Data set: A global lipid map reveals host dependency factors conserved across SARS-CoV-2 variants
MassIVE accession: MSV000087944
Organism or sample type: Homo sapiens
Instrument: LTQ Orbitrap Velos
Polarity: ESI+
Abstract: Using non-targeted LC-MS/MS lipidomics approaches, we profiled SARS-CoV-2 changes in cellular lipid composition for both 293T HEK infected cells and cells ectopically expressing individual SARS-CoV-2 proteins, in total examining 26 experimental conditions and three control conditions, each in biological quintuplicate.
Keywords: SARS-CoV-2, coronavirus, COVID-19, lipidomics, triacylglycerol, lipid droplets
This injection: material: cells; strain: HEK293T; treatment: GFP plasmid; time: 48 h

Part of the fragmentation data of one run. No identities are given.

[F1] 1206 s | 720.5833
184.074 | 100 / 185.078 | 26 / 186.078 | 11

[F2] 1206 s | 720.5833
184.037 | 100 / 185.041 | 29 / 186.045 | 13

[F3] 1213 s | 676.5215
312.263 | 100 / 313.266 | 56 / 311.260 | 54 / 365.265 | 11 / 535.511 | 10 / 266.286 | 9 / 366.268 | 9 / 364.263 | 7 / 267.288 | 6 / 268.292 | 5

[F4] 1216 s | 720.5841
184.074 | 100 / 185.078 | 26 / 186.079 | 11

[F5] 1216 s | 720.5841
184.043 | 100 / 185.063 | 26 / 186.033 | 11 / 720.583 | 5

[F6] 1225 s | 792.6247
651.543 | 100 / 734.660 | 97 / 607.575 | 65 / 733.614 | 31 / 184.047 | 26 / 606.635 | 17 / 774.587 | 14 / 605.471 | 8 / 732.819 | 7

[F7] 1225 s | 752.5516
365.325 | 100 / 364.307 | 77 / 734.549 | 66 / 388.329 | 52 / 366.302 | 46 / 389.362 | 44 / 391.316 | 43 / 709.509 | 35 / 387.377 | 29 / 390.323 | 27 / 611.647 | 20 / 392.330 | 16 / 693.715 | 14 / 362.329 | 12 / 361.375 | 7 / 363.404 | 6

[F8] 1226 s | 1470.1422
735.643 | 100 / 734.640 | 64 / 736.714 | 51 / 749.650 | 17 / 748.617 | 9 / 750.690 | 7 / 918.734 | 7 / 1411.237 | 6 / 733.700 | 4

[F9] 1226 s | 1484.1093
1112.847 | 100 / 1103.881 | 27 / 749.714 | 24 / 734.689 | 23 / 740.557 | 22 / 736.965 | 20 / 1116.906 | 19 / 1023.823 | 17 / 750.452 | 16 / 757.487 | 13 / 819.953 | 11 / 984.751 | 10 / 765.869 | 10 / 742.619 | 7 / 1132.400 | 5 / 780.860 | 5

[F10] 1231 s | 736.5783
184.074 | 100 / 185.078 | 26 / 186.079 | 11

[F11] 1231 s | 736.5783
184.054 | 100 / 185.037 | 27 / 186.054 | 11

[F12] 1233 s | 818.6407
760.622 | 100 / 184.041 | 72 / 677.699 | 12 / 578.404 | 9 / 633.692 | 8

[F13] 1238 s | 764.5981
184.074 | 100 / 186.079 | 47 / 185.078 | 47 / 187.082 | 11

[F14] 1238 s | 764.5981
184.016 | 100 / 186.028 | 49 / 185.041 | 45 / 187.008 | 9

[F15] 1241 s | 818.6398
760.715 | 100 / 760.058 | 19 / 633.644 | 16 / 677.668 | 14 / 184.051 | 7 / 758.595 | 5

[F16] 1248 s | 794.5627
653.562 | 100 / 652.584 | 38 / 184.021 | 31 / 651.602 | 10

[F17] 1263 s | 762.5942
184.007 | 100 / 184.997 | 24 / 506.210 | 10 / 186.004 | 8 / 719.543 | 5

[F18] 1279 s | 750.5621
184.074 | 100 / 185.078 | 23 / 186.079 | 8

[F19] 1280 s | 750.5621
184.052 | 100 / 706.521 | 30 / 626.596 | 23 / 707.543 | 20 / 185.087 | 19 / 625.600 | 14 / 392.356 | 11 / 663.392 | 7 / 186.109 | 6 / 387.284 | 6 / 364.258 | 5

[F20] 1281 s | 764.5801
378.285 | 100 / 387.292 | 54 / 746.557 | 15 / 404.287 | 14

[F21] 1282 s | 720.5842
184.069 | 100 / 185.163 | 24 / 186.102 | 11 / 579.603 | 9 / 480.481 | 5

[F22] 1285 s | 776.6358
184.037 | 100 / 185.046 | 23 / 392.310 | 15 / 733.585 | 13 / 186.043 | 9 / 732.560 | 8 / 385.353 | 7 / 652.520 | 6

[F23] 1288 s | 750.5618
184.074 | 100 / 185.078 | 26 / 186.079 | 10

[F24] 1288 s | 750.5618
183.999 | 100 / 626.576 | 39 / 721.212 | 34 / 707.580 | 30 / 392.292 | 27 / 185.004 | 20 / 732.580 | 17 / 663.515 | 15 / 364.267 | 14 / 652.542 | 11 / 462.452 | 11 / 387.252 | 10 / 603.595 | 10 / 706.529 | 8 / 625.595 | 8 / 186.090 | 8 / 609.676 | 7 / 390.371 | 7

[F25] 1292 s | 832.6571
774.668 | 100 / 691.606 | 42 / 647.628 | 38 / 773.638 | 29 / 772.599 | 18 / 633.626 | 14 / 766.642 | 9 / 184.127 | 7 / 649.703 | 6 / 775.454 | 6 / 745.707 | 5 / 462.436 | 5

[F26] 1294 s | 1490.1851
745.684 | 100 / 744.645 | 88 / 746.645 | 82 / 720.665 | 21 / 770.611 | 16 / 759.699 | 15 / 758.669 | 10 / 760.727 | 9 / 928.782 | 8 / 927.800 | 6 / 929.704 | 5 / 1431.256 | 5

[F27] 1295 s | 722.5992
184.074 | 100 / 185.078 | 26 / 186.079 | 11

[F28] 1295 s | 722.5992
184.096 | 100 / 185.113 | 28 / 186.189 | 12

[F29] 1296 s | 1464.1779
720.609 | 100 / 744.664 | 63 / 758.685 | 12 / 734.652 | 10 / 927.744 | 9 / 743.854 | 7 / 1405.281 | 4

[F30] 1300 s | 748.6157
184.052 | 100 / 705.531 | 44 / 185.053 | 24 / 186.058 | 9 / 607.600 | 6

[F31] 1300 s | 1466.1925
720.587 | 100 / 746.670 | 98 / 734.589 | 15 / 760.709 | 13 / 745.759 | 10 / 721.650 | 9 / 1407.218 | 8 / 903.645 | 8 / 929.803 | 7

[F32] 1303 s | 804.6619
761.646 | 100 / 619.714 | 75 / 745.672 | 71 / 663.688 | 70 / 419.413 | 56 / 605.728 | 48 / 746.698 | 41 / 420.488 | 26 / 418.437 | 21 / 386.464 | 20 / 464.476 | 18 / 786.813 | 18 / 184.158 | 15 / 760.427 | 11 / 387.378 | 9 / 774.424 | 7 / 185.148 | 6 / 744.702 | 5

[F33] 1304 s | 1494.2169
747.628 | 100 / 746.684 | 58 / 748.639 | 52 / 761.647 | 14 / 760.641 | 10 / 762.649 | 8 / 930.700 | 8 / 746.042 | 6 / 1435.262 | 5 / 931.710 | 4

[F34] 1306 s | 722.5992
184.074 | 100 / 185.078 | 26 / 186.078 | 11

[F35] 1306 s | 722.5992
184.072 | 100 / 185.068 | 30 / 186.085 | 14 / 705.464 | 10

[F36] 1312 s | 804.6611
390.309 | 100 / 415.345 | 52 / 786.643 | 14 / 663.566 | 7 / 619.674 | 6

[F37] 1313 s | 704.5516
340.294 | 100 / 341.297 | 76 / 339.290 | 59 / 365.268 | 16 / 366.266 | 12 / 267.288 | 12 / 266.285 | 11 / 364.261 | 8 / 314.277 | 7 / 184.074 | 6 / 95.086 | 6 / 109.101 | 4

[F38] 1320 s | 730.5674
391.308 | 100 / 392.295 | 62 / 390.288 | 61 / 712.610 | 31 / 340.326 | 26 / 341.333 | 17 / 339.337 | 17

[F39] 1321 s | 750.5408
707.503 | 100 / 708.135 | 94 / 412.334 | 15 / 609.614 | 9 / 627.636 | 6 / 587.581 | 5 / 459.331 | 4

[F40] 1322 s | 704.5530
563.574 | 100 / 365.314 | 43 / 364.309 | 31 / 366.308 | 27 / 686.595 | 21 / 340.361 | 15 / 393.343 | 12 / 339.352 | 10 / 394.377 | 9 / 341.334 | 9 / 392.327 | 9

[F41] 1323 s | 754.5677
393.311 | 100 / 392.306 | 65 / 394.292 | 55 / 736.622 | 34 / 362.298 | 30 / 363.285 | 20 / 361.283 | 16 / 695.489 | 10 / 711.538 | 10 / 710.607 | 6 / 613.708 | 6 / 735.888 | 4

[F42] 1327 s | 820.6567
762.693 | 100 / 761.672 | 47 / 679.630 | 15 / 760.643 | 14 / 635.701 | 14 / 184.110 | 9

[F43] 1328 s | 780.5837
393.275 | 100 / 392.305 | 79 / 394.290 | 61 / 388.300 | 51 / 721.521 | 45 / 389.285 | 38 / 762.600 | 38 / 387.263 | 26 / 639.549 | 17 / 737.413 | 13 / 761.685 | 7

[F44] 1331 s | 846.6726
661.629 | 100 / 788.643 | 75 / 184.019 | 15

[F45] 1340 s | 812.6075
752.455 | 100 / 753.345 | 81 / 628.657 | 32 / 629.649 | 8 / 627.693 | 5 / 184.100 | 5

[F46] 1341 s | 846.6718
661.634 | 100 / 788.658 | 24 / 705.560 | 15

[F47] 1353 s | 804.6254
184.074 | 100 / 185.078 | 19 / 804.636 | 16 / 413.308 | 5 / 186.079 | 5

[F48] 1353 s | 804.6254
746.511 | 100 / 392.306 | 27 / 605.602 | 23 / 184.064 | 18 / 413.317 | 13 / 745.167 | 11 / 185.059 | 4

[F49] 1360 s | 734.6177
593.580 | 100 / 636.552 | 16 / 184.117 | 14 / 555.658 | 9

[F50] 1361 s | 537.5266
281.217 | 100 / 297.202 | 45 / 263.243 | 39 / 225.274 | 31 / 155.146 | 23 / 169.109 | 22 / 239.110 | 19 / 141.124 | 18 / 127.100 | 13 / 299.154 | 13 / 113.153 | 12 / 123.090 | 10 / 282.294 | 10 / 137.118 | 9 / 519.559 | 9 / 257.287 | 7 / 280.051 | 5 / 151.193 | 5

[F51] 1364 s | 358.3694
340.388 | 100 / 358.373 | 93 / 339.419 | 49 / 315.295 | 9 / 133.015 | 8 / 298.169 | 6 / 186.174 | 5 / 181.111 | 4

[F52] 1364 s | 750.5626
184.074 | 100 / 185.078 | 26 / 707.502 | 19 / 164.009 | 18 / 120.967 | 12 / 609.523 | 11 / 186.079 | 9 / 146.983 | 6 / 587.542 | 6 / 626.588 | 5 / 439.224 | 4

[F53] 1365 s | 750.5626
707.589 | 100 / 184.029 | 49 / 626.719 | 28 / 625.629 | 18 / 609.614 | 12 / 185.035 | 12 / 604.548 | 5 / 603.688 | 5

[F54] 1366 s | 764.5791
262.254 | 100 / 164.009 | 16 / 721.517 | 15 / 184.074 | 14 / 250.254 | 11 / 280.265 | 10 / 120.967 | 9 / 264.270 | 6 / 623.540 | 6 / 601.558 | 4 / 279.269 | 4

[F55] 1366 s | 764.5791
721.506 | 100 / 584.576 | 98 / 262.257 | 65 / 602.619 | 31 / 586.649 | 16 / 639.648 | 14 / 623.568 | 8 / 184.017 | 6 / 386.254 | 5 / 640.644 | 5 / 340.381 | 4 / 641.622 | 4

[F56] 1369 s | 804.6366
804.638 | 100 / 184.074 | 60 / 185.078 | 10

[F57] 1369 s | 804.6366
184.030 | 100 / 760.591 | 30 / 761.560 | 24 / 185.067 | 17 / 746.726 | 7 / 662.738 | 5 / 663.681 | 4

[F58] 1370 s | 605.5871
570.559 | 100 / 588.592 | 80 / 346.372 | 76 / 299.268 | 75 / 341.364 | 11 / 587.597 | 5

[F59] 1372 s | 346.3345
272.283 | 100 / 254.291 | 53 / 121.052 | 22 / 135.079 | 19 / 271.300 | 18 / 149.135 | 14 / 253.298 | 12 / 97.072 | 11 / 172.179 | 9 / 96.098 | 7 / 109.146 | 7 / 158.196 | 6 / 125.094 | 5 / 137.082 | 4 / 114.092 | 4 / 123.150 | 4

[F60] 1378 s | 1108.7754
1091.011 | 100 / 604.682 | 40 / 1090.326 | 23 / 1011.125 | 9 / 928.792 | 8 / 1091.873 | 8 / 946.733 | 7 / 811.779 | 7 / 1000.076 | 7 / 622.888 | 6 / 476.394 | 6 / 980.865 | 5 / 505.570 | 5 / 784.652 | 5
